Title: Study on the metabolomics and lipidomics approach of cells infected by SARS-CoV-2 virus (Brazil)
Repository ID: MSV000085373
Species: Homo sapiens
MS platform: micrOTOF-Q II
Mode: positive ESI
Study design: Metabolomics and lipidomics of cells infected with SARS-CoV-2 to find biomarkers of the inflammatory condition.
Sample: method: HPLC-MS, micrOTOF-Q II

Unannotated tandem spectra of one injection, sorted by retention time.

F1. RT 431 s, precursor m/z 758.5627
TALL [>30%]	758.5579
SHORT [<10%]	124.9980 184.0643 263.9258 304.8980 412.8860 413.1477 468.5428 472.0590 472.8213 474.1843 478.0177 481.7962 531.9186 539.2861 562.9178 581.8757 605.3959 613.1826 630.1270 650.9313 664.7998 673.8958 701.8409 714.3882 735.9654 746.7617 756.6814

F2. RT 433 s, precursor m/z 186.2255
TALL [>30%]	130.1562
MEDIUM [10-30%]	131.1622 186.2281
SHORT [<10%]	128.1400

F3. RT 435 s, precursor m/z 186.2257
TALL [>30%]	130.1575
MEDIUM [10-30%]	131.1597
SHORT [<10%]	128.1402

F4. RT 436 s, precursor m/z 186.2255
TALL [>30%]	130.1566 186.2217
SHORT [<10%]	96.9328 127.1232 128.1433 131.1570

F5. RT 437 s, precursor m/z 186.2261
TALL [>30%]	130.1558
MEDIUM [10-30%]	128.1378
SHORT [<10%]	98.9583 99.0550 101.0309 115.0658 130.0815 131.1595

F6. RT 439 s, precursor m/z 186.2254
TALL [>30%]	130.1565
MEDIUM [10-30%]	131.1582
SHORT [<10%]	85.0389 100.0582 114.9563 119.9712 127.0856 128.1438 130.0585 146.9554

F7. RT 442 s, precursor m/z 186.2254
TALL [>30%]	130.1567
MEDIUM [10-30%]	128.1401
SHORT [<10%]	89.9398 97.0384 99.0580 125.9611 129.1399 131.1609 145.1066

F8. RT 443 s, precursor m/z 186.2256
TALL [>30%]	130.1575
MEDIUM [10-30%]	128.1395
SHORT [<10%]	91.0564 99.0550 109.9487 131.1680

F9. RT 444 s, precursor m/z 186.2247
TALL [>30%]	130.1544
MEDIUM [10-30%]	131.1657 186.2268
SHORT [<10%]	97.0377 107.8536 127.0860 128.1378 129.1493 132.1718

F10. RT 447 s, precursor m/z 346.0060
TALL [>30%]	95.0770 97.0705 302.0220
MEDIUM [10-30%]	98.0781 112.0936 116.9748 117.1473 121.0078 127.9705 133.9881 134.0646 141.0368 143.9744 158.9330 172.0076 229.9960 258.0995 261.0122 283.0903 286.9287 293.1997 294.2144 301.0369 303.0686 309.0880 313.2489 343.2863 344.2464

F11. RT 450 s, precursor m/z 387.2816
TALL [>30%]	81.0620 97.0510 102.0899 105.0726 109.0607 119.0818 123.0886 142.1506 251.0267 264.9914 272.2093 289.2207 290.9769 293.2095 299.1369 303.0215 324.0286 337.2144 355.0143 367.9908 369.8826 371.0175 379.8468
MEDIUM [10-30%]	133.0897 273.9565 310.9514 376.9351 383.2787

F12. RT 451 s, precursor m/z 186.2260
TALL [>30%]	130.1562
MEDIUM [10-30%]	128.1424
SHORT [<10%]	97.0464 100.1152 116.9509 118.9402 129.9996 131.1608 141.9465 146.9643 152.1187

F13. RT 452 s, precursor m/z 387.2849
TALL [>30%]	97.0610 107.1152 109.0856 158.9987 275.0682 289.2175 301.9997 305.1479 345.9777 351.1306
MEDIUM [10-30%]	110.0651 147.1232 270.9796 271.2893 280.0351 314.1599 324.1307 335.2754 351.2712 384.9178
SHORT [<10%]	207.2090 272.3205 281.9462 282.3086 287.2619 303.7430

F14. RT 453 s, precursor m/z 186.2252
TALL [>30%]	130.1580
MEDIUM [10-30%]	131.1596 186.2246
SHORT [<10%]	99.0533 114.9863 117.9935 128.1358 130.0761

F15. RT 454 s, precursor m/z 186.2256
TALL [>30%]	130.1564
MEDIUM [10-30%]	131.1622
SHORT [<10%]	117.0737 121.0660 126.8595 128.1374 133.9492 148.0308

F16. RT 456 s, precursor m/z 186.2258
TALL [>30%]	130.1569
MEDIUM [10-30%]	128.1432 131.1569 186.2233
SHORT [<10%]	97.0411 127.1025

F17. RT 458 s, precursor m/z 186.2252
TALL [>30%]	130.1552
MEDIUM [10-30%]	127.0905 128.1432 129.1468 131.1589 145.0993 184.1870
SHORT [<10%]	91.0334 97.9636 116.9699 132.9317 135.9204

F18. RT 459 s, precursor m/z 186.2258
TALL [>30%]	130.1575
MEDIUM [10-30%]	131.1614
SHORT [<10%]	95.9703 97.9647 117.0717 127.0906 129.1450 134.8896

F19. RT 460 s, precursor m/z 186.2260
TALL [>30%]	130.1573
MEDIUM [10-30%]	128.1510 131.1570
SHORT [<10%]	97.0499 99.0645 112.1030 132.1727 133.9589 147.0968

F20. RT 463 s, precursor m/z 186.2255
TALL [>30%]	130.1568
MEDIUM [10-30%]	99.0589 128.1403
SHORT [<10%]	109.0050 117.0634 118.9706 121.0626 131.1586

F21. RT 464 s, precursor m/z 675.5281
TALL [>30%]	102.0484 104.1149 112.0968 125.0028 301.9629 306.8151 309.1619 372.8596 383.9807 433.8935 531.9373 532.9030 536.4561 574.7540 576.9799 590.2314 614.3093 614.7876 617.7238 618.0267 638.0436 640.8564
MEDIUM [10-30%]	181.0736 396.1249 415.9494 511.8859 542.8499 560.9377

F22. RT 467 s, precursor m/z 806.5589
TALL [>30%]	125.0074 127.0644 184.0826 307.1780 311.1713 345.9894 385.3167 389.9977 479.2423 559.4595 571.0766 581.2643 605.7984 610.7704 642.9418 669.9683 676.9031 749.5181 761.8483
MEDIUM [10-30%]	489.9057 495.1530 558.9042

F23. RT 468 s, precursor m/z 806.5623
TALL [>30%]	185.0619 332.2744 451.8089 806.5564
MEDIUM [10-30%]	360.7051 378.1544 443.9738 460.1942 511.2257 615.8432 634.0447 656.0242 672.0446 688.8101 693.3850 709.7390 726.8204 745.2096 750.1169 750.4955 773.9117 791.7650
SHORT [<10%]	482.0021 505.8685 656.2905 695.0403

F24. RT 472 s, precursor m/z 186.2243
TALL [>30%]	130.1561
MEDIUM [10-30%]	128.1410 131.1620
SHORT [<10%]	52.0207 150.9974

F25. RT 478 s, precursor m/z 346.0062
TALL [>30%]	112.0968 302.0136
MEDIUM [10-30%]	97.0823 99.0911 107.0434 116.9840 133.9783 136.0141 171.0219 172.0279 174.0002 276.1943 293.1602 295.2088 297.2358 310.9853 322.9486 326.2553
SHORT [<10%]	97.0306 98.0838 98.9049 113.9587 119.0868 124.9534 303.0066 313.2111 315.7392 327.2959

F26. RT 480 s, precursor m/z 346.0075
TALL [>30%]	98.0820 111.0903 112.0958 113.0986 302.0134
MEDIUM [10-30%]	95.0464 96.9218 99.0821 110.0961 115.0807 115.9735 117.9703 168.0320 230.0830 244.0046 258.0242 263.9628 286.0921 292.1505 300.0336 303.0128 309.2633 311.1946 313.2272 318.0996 326.2614
SHORT [<10%]	112.0133 117.0859

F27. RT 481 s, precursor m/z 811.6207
TALL [>30%]	184.0715 185.0792 469.1891 501.8887 568.8760 625.0328 637.3194 677.9105 706.0632 811.6250
MEDIUM [10-30%]	355.1849 412.1872 418.2314 446.9018 468.2632 528.5428 585.8441 589.9013 614.1235 638.5197 656.9893 681.9897 693.7303 713.4982 733.9412 792.9944 797.6617 809.5936

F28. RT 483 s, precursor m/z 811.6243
TALL [>30%]	184.0933 262.2430 324.0134 346.0011 354.8713 366.1461 567.3005 811.6210
MEDIUM [10-30%]	318.7258 324.9641 389.0651 402.0335 410.2711 422.2199 425.9068 431.1898 504.3676 529.9744 549.4879 551.4839 560.9589 698.3874 734.9705 745.0652 752.3578 761.5800 781.5275
SHORT [<10%]	594.8086

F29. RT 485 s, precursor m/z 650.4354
TALL [>30%]	650.4395
MEDIUM [10-30%]	124.9978 358.0345 383.9532
SHORT [<10%]	98.9769 109.0930 132.0074 345.9946 347.8722 394.1804 397.9611 405.9359 453.0298 472.3184 477.9875 491.6967 496.3108 519.2161 524.4227 524.9597 563.7437 580.9023 585.1237 589.0393 597.8955 611.3251 620.4525 631.2873

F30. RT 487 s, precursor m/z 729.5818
TALL [>30%]	125.0043 184.1154 273.9619 285.0816 303.0111 323.9899 338.2703 342.0232 345.9980 351.0144 354.9427 355.6708 359.8041 376.0647 392.2746 425.8494 434.9021 478.3105 485.7523 528.5692 535.0087 570.0767 597.1517 607.0067 614.1210 671.8658 683.1661 691.9937

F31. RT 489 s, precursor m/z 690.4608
TALL [>30%]	104.1056 125.0069 184.0765 345.9946 351.7602 368.9747 377.9348 384.0600 509.9177 514.9149 575.1718 619.0258 625.8604 636.2578 676.0336 688.4481
MEDIUM [10-30%]	352.0063 360.9405 497.3273 508.9532 530.1938 531.3298 599.7330 618.8348 629.3336 650.1723 651.9116 667.0009

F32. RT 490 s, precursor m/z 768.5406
TALL [>30%]	341.3117 627.5293 628.5477
MEDIUM [10-30%]	98.9701 124.9931 184.0749 330.4030 636.4281 759.5678
SHORT [<10%]	91.0568 133.1028 301.9995 311.3579 342.1648 361.0826 366.1445 409.1135 433.1324 493.8619 528.1932 529.9114 628.7576 629.5377 715.6548 723.4796 752.8652 766.5432 766.7020

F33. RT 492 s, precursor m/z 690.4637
TALL [>30%]	690.4734
MEDIUM [10-30%]	124.9905 257.9857 345.9960 516.8319 587.5161
SHORT [<10%]	104.1073 106.0653 112.1017 184.0650 271.9557 287.1663 295.2342 297.0733 298.9761 337.0202 342.0533 367.8286 382.0181 385.9703 506.0808 554.0230 573.9356 580.0192 595.1882 623.8505 656.3156 688.4484

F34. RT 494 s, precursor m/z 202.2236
TALL [>30%]	100.1069 142.1553
MEDIUM [10-30%]	101.1123 128.9500 143.1620 146.1498 155.9700
SHORT [<10%]	46.9514 128.1376

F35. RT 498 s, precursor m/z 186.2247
TALL [>30%]	130.1553
MEDIUM [10-30%]	113.9620 131.1581
SHORT [<10%]	97.0484 127.0966 129.1406 130.0453

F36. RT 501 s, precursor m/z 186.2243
TALL [>30%]	130.1552
MEDIUM [10-30%]	115.9668 131.1571 172.0628
SHORT [<10%]	130.9938

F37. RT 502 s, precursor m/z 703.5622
TALL [>30%]	124.9906 305.1901 346.0011 643.0283 700.4299 701.5330
MEDIUM [10-30%]	262.0846 275.1153 282.0045 364.2466 384.9442 389.2917 411.9337 441.3011 473.8036 542.3253 553.3950 559.4581 563.7943 568.7742 594.2188 632.0745 659.2471 666.8351 669.3948 682.4418 686.5435 687.7792

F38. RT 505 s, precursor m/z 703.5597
TALL [>30%]	124.9972 701.5572 703.5575
MEDIUM [10-30%]	104.0999 184.0652 485.9562 489.5199 559.4363 581.1562
SHORT [<10%]	62.9985 98.9762 113.1173 269.9656 341.2903 346.0254 352.1206 389.9838 519.4115 520.3328 524.4861 590.9307 639.0291 643.0317 645.0103 671.3748 683.6675 690.9814 700.4575

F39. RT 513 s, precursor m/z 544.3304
TALL [>30%]	125.0057 542.3023 544.3292
MEDIUM [10-30%]	110.0934 314.3305 324.0020 337.1816 337.3713 346.0141 361.3600 414.9409 416.0051 421.9922 441.8288 459.8967 526.3325 527.0182 527.2518
SHORT [<10%]	310.0380 312.7296 357.2785 414.4134 449.4315 462.1903 463.8152 463.9259 504.3824 531.7828

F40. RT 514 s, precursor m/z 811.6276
TALL [>30%]	104.1038 124.9958 184.0750 811.6357
MEDIUM [10-30%]	185.0730 357.1966 360.0374 376.6654 426.1792 466.6536 508.3950 586.0396 681.9011 734.5869 780.5679 780.6942 781.5729 796.5245
SHORT [<10%]	133.1113 442.9074 478.9787 502.5139 682.1348 712.1067 728.8159 796.8934 808.4373 809.5327

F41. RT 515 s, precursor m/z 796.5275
TALL [>30%]	149.0339 304.9406 443.2453 478.3217 521.4174 525.6870 528.5544 529.3582 530.4006 577.0268 605.8698 623.0487 651.4558 655.5845 660.1547 697.5411 737.4305 738.4625 740.4387 756.4739 759.5732 763.5574 764.5144 780.4154 781.5416 784.5708 787.6525 788.5938

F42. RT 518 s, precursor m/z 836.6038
TALL [>30%]	124.9961 126.9990 341.2963 394.1950 423.2923 510.9182 526.2998 550.3042 576.8484 578.5206 579.4114 624.5106 698.4084 729.5861 759.5130 775.4660 836.5988
MEDIUM [10-30%]	105.0686 328.2018 440.7061 451.1541 452.1499 453.3037 478.3378 559.8334 577.2970 639.2067 783.5518

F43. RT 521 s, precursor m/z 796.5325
TALL [>30%]	93.0697 146.9768 502.3578 737.4414 738.4221 780.5298 783.5695 796.5225
MEDIUM [10-30%]	125.8657 138.1303 162.9967 324.2207 468.2598 521.4172 539.3808 577.5338 625.4584 708.9923 723.4293 735.4641 739.4511 754.0881 758.5707 760.6016 764.4404 781.5367 782.5433 789.6525

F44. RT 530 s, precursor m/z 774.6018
TALL [>30%]	774.6046
MEDIUM [10-30%]	124.9969 359.2913 386.2657 392.2748 508.3007 519.4238 573.8709 625.1533 671.3611 676.4543 739.4437
SHORT [<10%]	129.0590 355.0449 385.2540 386.3632 386.8955 387.2103 390.2800 393.2999 416.2931 481.2645 498.2350 633.5511 635.5139 682.9178 719.5023 757.5629

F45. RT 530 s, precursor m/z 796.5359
TALL [>30%]	124.9968 363.4433 386.1967 399.3062 437.1993 464.1796 467.2502 506.9922 512.3808 522.4294 526.3239 575.5182 622.4050 647.0190 647.5753 657.6004 690.6104 697.4717 731.6975 737.4534 738.4769 739.5005 756.7689 759.5458 780.6302 785.7094 792.7217 794.7838

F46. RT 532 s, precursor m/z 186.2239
TALL [>30%]	130.1552
MEDIUM [10-30%]	105.9315
SHORT [<10%]	103.9799 128.1465

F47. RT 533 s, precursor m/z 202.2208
TALL [>30%]	100.1058 142.1562
MEDIUM [10-30%]	101.0201 143.1588 146.1547
SHORT [<10%]	128.0178 143.0209

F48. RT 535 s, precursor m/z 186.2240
TALL [>30%]	128.1434 130.1535
MEDIUM [10-30%]	115.1248 119.9697 131.1764
SHORT [<10%]	108.0737

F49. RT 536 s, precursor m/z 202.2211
TALL [>30%]	100.1095 142.1583
MEDIUM [10-30%]	101.1166
SHORT [<10%]	146.1481

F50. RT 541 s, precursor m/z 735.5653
TALL [>30%]	735.5644
MEDIUM [10-30%]	124.9967 732.5583 733.5676
SHORT [<10%]	86.0884 98.9871 104.1065 184.0794 185.0703 262.1748 285.2632 386.8774 439.0315 446.0152 560.3503 581.4389 591.4327 591.5585 620.9799 648.0435 676.5491 689.5634 697.4005 701.4996 712.4333 716.5850 728.5272 732.9822

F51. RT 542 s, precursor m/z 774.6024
TALL [>30%]	774.5919
MEDIUM [10-30%]	184.0748
SHORT [<10%]	98.9834 294.3029 302.0171 339.3058 342.2363 385.2549 386.2952 390.2497 478.3247 518.3486 537.2646 552.5455 554.2749 571.2444 658.6154 708.3588 723.4788 741.4055 742.5585 747.3715 753.5499 756.5190 756.7955 760.5911 771.9905 772.3615
